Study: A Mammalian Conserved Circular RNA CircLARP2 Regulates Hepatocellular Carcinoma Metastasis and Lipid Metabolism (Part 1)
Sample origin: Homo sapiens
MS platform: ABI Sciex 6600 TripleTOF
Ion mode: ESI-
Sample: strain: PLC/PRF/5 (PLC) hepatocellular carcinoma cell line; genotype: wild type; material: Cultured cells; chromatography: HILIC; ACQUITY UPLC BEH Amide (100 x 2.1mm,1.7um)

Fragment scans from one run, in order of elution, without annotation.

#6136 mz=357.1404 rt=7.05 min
59.0169 (100); 75.0066 (50); 128.0325 (50); 154.0523 (50); 242.1087 (50); 252.0830 (50); 257.1299 (50); 357.1404 (50)

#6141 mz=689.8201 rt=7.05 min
366.0136 (14); 538.0400 (14); 560.0159 (14); 650.0621 (28); 665.7941 (14); 672.0012 (28); 672.0157 (28); 672.0412 (41); 672.2343 (14); 672.2780 (14); 672.3217 (14); 680.7973 (14); 689.8204 (100)

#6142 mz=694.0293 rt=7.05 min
517.1015 (12); 560.0026 (6); 650.9939 (18); 651.0190 (12); 651.0441 (6); 652.0197 (6); 672.0157 (6); 694.0303 (100)

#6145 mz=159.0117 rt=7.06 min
59.0136 (100); 99.9243 (33)

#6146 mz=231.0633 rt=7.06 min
127.0470 (100); 128.0325 (100)

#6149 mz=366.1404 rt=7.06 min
88.0396 (100); 101.0723 (100); 141.0645 (100); 167.0412 (100); 189.1174 (100); 247.0220 (100)

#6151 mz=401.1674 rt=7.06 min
93.0464 (50); 128.0309 (50); 145.0627 (50); 154.0610 (100); 154.0680 (50); 225.0369 (50); 241.1258 (50); 255.0656 (50); 306.0624 (100); 306.0796 (50); 357.1377 (50)

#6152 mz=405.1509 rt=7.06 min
88.0383 (100); 128.0372 (100); 154.0470 (100); 156.0592 (100); 196.0768 (100); 207.0376 (100); 225.0495 (100); 241.0407 (100); 243.0935 (100); 267.0842 (100); 285.1087 (100)

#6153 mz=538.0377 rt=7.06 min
78.9588 (100); 170.9998 (100); 174.9694 (100); 243.0168 (100); 256.9766 (100); 285.1016 (100); 344.0256 (100); 432.9647 (100); 440.0426 (100); 442.0167 (100)

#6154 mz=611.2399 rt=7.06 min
100.0381 (25); 119.0383 (25); 390.1576 (25); 611.2405 (100)

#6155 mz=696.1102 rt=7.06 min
404.0313 (100); 408.0008 (100); 432.0471 (100); 611.2126 (100); 611.2370 (100); 678.3282 (100); 679.0860 (100)

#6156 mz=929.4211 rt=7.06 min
576.2590 (14); 696.1231 (27); 696.2751 (14); 696.3826 (14); 929.4311 (100)

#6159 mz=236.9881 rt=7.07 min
42.0014 (2); 42.9990 (100); 71.0172 (5); 120.9731 (9); 138.9877 (26); 174.9713 (2); 218.8533 (2)

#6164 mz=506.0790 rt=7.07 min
128.0325 (30); 128.0404 (15); 171.0071 (100); 185.0545 (30); 203.0678 (15); 225.0495 (30); 247.0861 (30); 255.0701 (15); 258.0364 (76); 306.0845 (15); 321.1280 (15); 325.0782 (15); 372.1249 (15); 391.1296 (15); 401.1161 (15); 435.1104 (15)

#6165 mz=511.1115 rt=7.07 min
86.0210 (25); 128.0388 (50); 141.1029 (25); 143.0490 (25); 171.0071 (50); 175.0196 (75); 185.0449 (50); 203.0658 (50); 210.0815 (25); 226.0836 (50); 247.0883 (25); 254.0657 (25); 258.0386 (25); 272.0859 (25); 286.0419 (25); 304.0549 (100); 307.1204 (75); 449.0548 (50)

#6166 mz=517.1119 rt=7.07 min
78.9563 (7); 128.0293 (7); 150.0172 (13); 207.0397 (33); 210.0774 (7); 225.0495 (100); 269.0212 (7); 269.0789 (74); 449.0607 (7); 455.0717 (13); 473.0815 (13); 473.1029 (20); 483.0695 (7); 517.1141 (37)

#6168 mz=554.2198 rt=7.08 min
142.0491 (11); 171.0365 (5); 171.0751 (16); 171.0880 (5); 205.0791 (5); 211.0296 (5); 225.0538 (5); 241.0625 (11); 302.0881 (11); 328.1254 (11); 358.1315 (35); 358.1421 (11); 402.1496 (11); 402.1778 (11); 478.1500 (11); 478.1684 (27); 522.1974 (27); 554.2183 (100)

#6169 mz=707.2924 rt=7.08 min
203.0678 (7); 225.0495 (7); 458.9918 (14); 459.0611 (14); 516.2134 (7); 522.1974 (14); 522.2103 (7); 534.2203 (7); 554.2051 (21); 578.2474 (14); 663.2438 (28); 689.2593 (7); 707.2933 (100)

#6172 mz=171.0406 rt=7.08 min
59.0146 (50); 78.9600 (100); 84.0076 (25)

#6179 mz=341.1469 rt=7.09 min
73.0373 (50); 78.9588 (50); 96.9604 (50); 109.0161 (100); 113.0342 (50); 128.0340 (100); 131.0421 (50); 141.0694 (100); 143.0439 (50); 167.0411 (100); 180.0708 (50); 181.0961 (50); 198.0927 (50); 242.0757 (50); 243.0057 (50); 281.2331 (50)

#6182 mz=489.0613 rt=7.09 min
128.0356 (5); 181.0545 (10); 225.0452 (100); 226.0412 (5); 241.0231 (10); 247.0175 (5); 284.1271 (5); 285.0445 (5); 300.1617 (10); 445.1920 (5); 445.2275 (10); 459.1782 (5)

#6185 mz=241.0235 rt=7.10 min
78.9613 (100); 99.0329 (50); 143.0624 (100); 168.0014 (50); 222.8604 (100)

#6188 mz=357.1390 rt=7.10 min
75.0041 (50); 113.0745 (50); 127.0501 (100); 128.0324 (100); 146.0492 (50); 154.0121 (50); 185.0467 (50); 187.0688 (50); 224.1018 (50); 242.1107 (50); 243.0977 (50); 312.0475 (50)

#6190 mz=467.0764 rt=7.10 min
128.0340 (52); 141.0627 (13); 185.0620 (100); 203.0637 (26); 225.0473 (39); 406.0190 (13); 423.0893 (13); 423.1587 (13); 431.0398 (13); 449.0575 (26); 467.0826 (13)

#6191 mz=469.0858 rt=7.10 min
78.9575 (12); 108.0529 (6); 110.0234 (6); 128.0372 (12); 141.0677 (6); 181.0639 (12); 183.0433 (6); 185.0582 (17); 203.0717 (12); 225.0452 (100); 226.0433 (6); 227.1051 (12); 227.1178 (12); 243.0298 (40); 243.0977 (6); 305.0085 (6); 339.0758 (6); 451.1263 (6)

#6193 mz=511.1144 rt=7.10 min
118.0499 (20); 128.0340 (60); 143.0473 (40); 160.0034 (20); 179.0427 (20); 182.0940 (20); 185.0620 (20); 195.0509 (20); 210.0854 (20); 225.0494 (100); 226.0518 (20); 254.0767 (20); 269.0718 (20); 272.0834 (40); 304.0375 (20); 304.0571 (80); 304.0669 (20); 315.0780 (20)

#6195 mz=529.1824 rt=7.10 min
128.0403 (20); 167.0447 (10); 196.0708 (10); 205.0890 (20); 210.0854 (10); 211.0335 (20); 225.0452 (10); 228.0632 (10); 241.0427 (20); 258.0723 (20); 300.1179 (20); 328.1227 (20); 358.1313 (40); 402.1578 (100); 402.1803 (30); 478.1743 (40); 522.1746 (30); 522.2003 (94)

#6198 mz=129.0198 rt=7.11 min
85.0256 (100)

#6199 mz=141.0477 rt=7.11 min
58.8356 (4); 59.0136 (100)

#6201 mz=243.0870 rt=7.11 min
62.9646 (1); 68.0530 (1); 78.9601 (100); 82.0335 (1); 85.0295 (3); 96.9743 (3); 113.0731 (4); 114.0584 (8); 127.0866 (1); 128.0372 (2); 153.1015 (1); 155.1197 (3); 181.0981 (2); 199.1046 (2)

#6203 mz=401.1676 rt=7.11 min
78.9601 (67); 109.0191 (33); 128.0277 (33); 146.0442 (33); 154.0610 (100); 171.0824 (67); 194.9411 (33); 225.0474 (33); 241.1301 (33); 242.1042 (33); 270.9791 (67); 357.1349 (33); 401.1639 (33)

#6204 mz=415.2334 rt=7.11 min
78.9576 (33); 96.0026 (33); 128.0404 (33); 131.0470 (33); 146.0510 (33); 147.1449 (33); 154.0592 (33); 225.0495 (100); 225.0621 (33); 228.0952 (33); 242.1130 (33); 247.0330 (33); 282.1884 (33); 300.2080 (67); 353.0018 (33)

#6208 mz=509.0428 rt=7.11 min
78.9601 (20); 171.0034 (15); 225.0495 (5); 225.0874 (5); 243.0321 (100); 243.1022 (15); 326.9708 (5); 344.9618 (15)

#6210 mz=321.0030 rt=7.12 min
59.0136 (16); 59.0201 (8); 78.9588 (100); 89.0326 (8); 96.9618 (8); 100.0423 (16); 101.0257 (8); 119.0398 (8); 125.0420 (16); 128.0340 (8); 156.9345 (8); 195.0157 (16); 284.9758 (8)

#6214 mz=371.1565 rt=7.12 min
113.0731 (50); 127.0850 (50); 146.0408 (100); 171.0733 (50); 173.0916 (50); 225.0874 (50); 242.1086 (50); 310.1318 (50); 327.1360 (50); 371.1605 (50)

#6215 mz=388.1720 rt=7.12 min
128.0324 (100); 130.0853 (50); 145.0610 (25); 195.0530 (25); 197.1229 (25); 209.1030 (25); 215.1338 (25); 225.0516 (25); 241.1192 (100); 242.1064 (25); 254.0813 (25); 258.0837 (25); 259.1254 (25)

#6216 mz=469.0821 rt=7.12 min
78.9601 (19); 128.0229 (5); 128.0340 (10); 141.0678 (5); 143.0574 (5); 181.0621 (10); 185.0525 (10); 203.0718 (10); 207.0396 (5); 225.0495 (100); 241.1148 (5); 243.0277 (74); 259.1299 (5); 286.9766 (5); 305.0135 (5); 340.0703 (5)

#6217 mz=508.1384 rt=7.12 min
78.9601 (54); 171.0108 (71); 211.0540 (13); 225.0495 (54); 243.0321 (100); 243.1066 (13); 244.0276 (13); 304.9988 (13); 344.9800 (13)

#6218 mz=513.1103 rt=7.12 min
207.0396 (20); 225.0242 (60); 225.0495 (40); 225.0558 (20); 243.0277 (100); 247.0308 (20); 264.1346 (20); 269.0765 (80); 330.9593 (20); 344.9644 (20); 348.9716 (20); 352.9834 (20); 366.9899 (40); 384.1166 (20); 495.0169 (20); 508.2534 (20)

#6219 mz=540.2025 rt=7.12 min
78.9538 (50); 96.9687 (50); 142.0458 (50); 243.0211 (100); 269.0742 (50); 272.9464 (50); 296.0303 (50); 328.0388 (100); 328.0541 (50); 426.0107 (100); 513.0416 (50)

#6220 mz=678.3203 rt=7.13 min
133.0135 (100); 225.0495 (50); 243.0299 (50); 473.0814 (50); 540.1800 (100); 549.2772 (50); 660.2905 (50)

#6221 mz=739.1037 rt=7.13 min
243.0277 (100); 326.9962 (33); 473.0753 (67); 491.0514 (67); 491.0701 (33); 557.0202 (33); 574.9879 (33); 575.0182 (100); 576.0531 (33); 678.2805 (33); 678.3354 (67); 721.0968 (33); 721.3534 (33)

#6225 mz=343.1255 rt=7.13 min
71.0137 (10); 78.9576 (100); 96.0068 (10); 113.0358 (21); 113.0701 (21); 114.0164 (10); 115.0073 (21); 152.9990 (31); 171.0090 (52); 171.0182 (10); 178.8831 (52); 185.0890 (10); 207.0559 (10); 214.0327 (10); 214.0430 (21); 269.0536 (10); 281.0850 (10); 325.0656 (10)

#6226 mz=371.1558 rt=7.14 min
59.0158 (100); 78.9589 (50); 128.0389 (100); 152.9938 (100); 171.0035 (100); 171.0770 (100); 173.0917 (50); 178.8850 (50); 180.1105 (50); 180.9167 (50); 185.0584 (50); 242.1109 (100); 327.1565 (50)

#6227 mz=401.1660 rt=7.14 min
80.0489 (50); 128.0405 (100); 145.0661 (50); 154.0628 (50); 171.0733 (50); 194.9353 (50); 228.1016 (100); 241.1324 (50); 242.1131 (50); 357.1484 (50); 382.9886 (50)

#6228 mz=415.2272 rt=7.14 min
59.0082 (33); 96.0095 (33); 114.0224 (67); 131.0487 (33); 144.1115 (33); 188.0581 (33); 225.0602 (100); 241.1280 (33); 282.2003 (100); 300.1839 (33); 313.1458 (33); 357.1378 (33)

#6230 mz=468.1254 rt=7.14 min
78.9564 (32); 96.0068 (22); 128.0293 (11); 137.0333 (11); 153.0668 (11); 179.0335 (32); 179.0448 (43); 181.0584 (11); 185.0565 (22); 200.0556 (11); 203.0699 (22); 225.0475 (100); 231.0738 (11); 243.0279 (54); 299.0772 (43); 301.1121 (22); 339.0761 (22); 468.1253 (22)

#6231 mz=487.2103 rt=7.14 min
78.9576 (12); 127.0803 (3); 128.0373 (9); 166.0838 (6); 171.0660 (6); 171.0752 (3); 209.0949 (3); 225.0243 (3); 225.0475 (9); 227.0990 (3); 241.0080 (6); 243.0257 (100); 244.0387 (3); 283.0531 (3); 307.0564 (3); 358.1582 (6); 443.2555 (3); 487.2044 (9)

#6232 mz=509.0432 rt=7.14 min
78.9601 (18); 243.0279 (100); 243.0870 (4); 265.1405 (4); 326.9659 (18); 344.9750 (13); 487.1207 (4)

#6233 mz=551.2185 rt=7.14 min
78.9589 (7); 88.0423 (21); 113.0328 (7); 185.0565 (21); 196.0749 (7); 225.0960 (7); 243.0279 (100); 243.1023 (14); 285.1159 (28); 285.1396 (7); 307.1155 (7); 323.0244 (7); 344.9750 (7); 461.1439 (7); 462.1583 (14); 551.2255 (28)

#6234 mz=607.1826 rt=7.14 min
61.9873 (100); 185.0507 (10); 243.0366 (19); 281.0897 (10); 341.1025 (10); 382.9171 (10); 382.9363 (29); 384.9738 (10); 464.0028 (10); 509.0332 (10); 551.1991 (10); 551.2354 (10); 607.1898 (29)

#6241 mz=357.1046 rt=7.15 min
59.0136 (67); 71.0113 (33); 74.0242 (33); 78.9576 (67); 88.0397 (33); 113.0746 (67); 113.0806 (33); 114.0569 (33); 115.0013 (67); 128.0277 (33); 128.0389 (67); 146.0443 (33); 154.0663 (33); 171.0054 (33); 178.8831 (33); 223.1187 (100); 242.1087 (100); 357.1006 (67)

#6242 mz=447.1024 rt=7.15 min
78.9589 (12); 96.0040 (3); 131.0439 (9); 223.1187 (3); 243.0279 (100); 244.0256 (3); 299.0796 (3); 328.1255 (3); 365.0465 (3); 417.1740 (3)

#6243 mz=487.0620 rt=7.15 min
78.9589 (10); 128.0309 (3); 131.0390 (3); 146.0477 (3); 166.0856 (5); 171.0660 (5); 184.0714 (3); 242.2662 (5); 243.0279 (100); 244.0212 (3); 244.0343 (3); 307.0564 (3); 312.1570 (3); 315.0434 (3); 322.9612 (3); 322.9890 (3); 340.1689 (3); 358.1715 (5)

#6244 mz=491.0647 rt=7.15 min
78.9589 (21); 128.0357 (3); 211.0684 (3); 225.0475 (10); 225.1002 (3); 243.0257 (100); 243.0936 (3); 308.9750 (3); 326.9862 (10); 447.1899 (3); 461.1650 (3); 487.1145 (7); 487.2664 (7)

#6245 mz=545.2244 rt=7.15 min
78.9539 (33); 96.0068 (33); 179.0448 (67); 185.0622 (33); 202.0659 (33); 243.0191 (100); 299.0991 (100); 318.0083 (33); 381.9581 (67); 464.0421 (33); 527.2026 (33); 528.2161 (33)

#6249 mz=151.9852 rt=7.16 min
78.9614 (100)

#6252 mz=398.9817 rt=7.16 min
59.0147 (20); 78.9614 (100); 133.0087 (20); 171.0054 (60); 171.0164 (40); 210.9847 (20); 223.1145 (40); 242.1065 (40); 243.0235 (80); 284.9831 (40); 302.9950 (40); 344.9359 (20); 344.9463 (40); 362.9501 (100); 362.9661 (60)

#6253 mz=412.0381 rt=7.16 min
74.0084 (33); 78.9614 (33); 122.9844 (33); 128.0357 (33); 243.0147 (33); 288.0393 (100); 300.9951 (33); 362.9447 (33)

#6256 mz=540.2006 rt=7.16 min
78.9576 (9); 96.9674 (4); 120.0122 (13); 143.0440 (9); 157.0596 (9); 157.0649 (4); 175.0159 (13); 241.0495 (4); 243.0213 (17); 272.9512 (9); 296.0353 (23); 328.0364 (4); 339.1460 (4); 358.1476 (4); 408.0066 (9); 426.0313 (9); 460.1426 (4); 540.1999 (100)
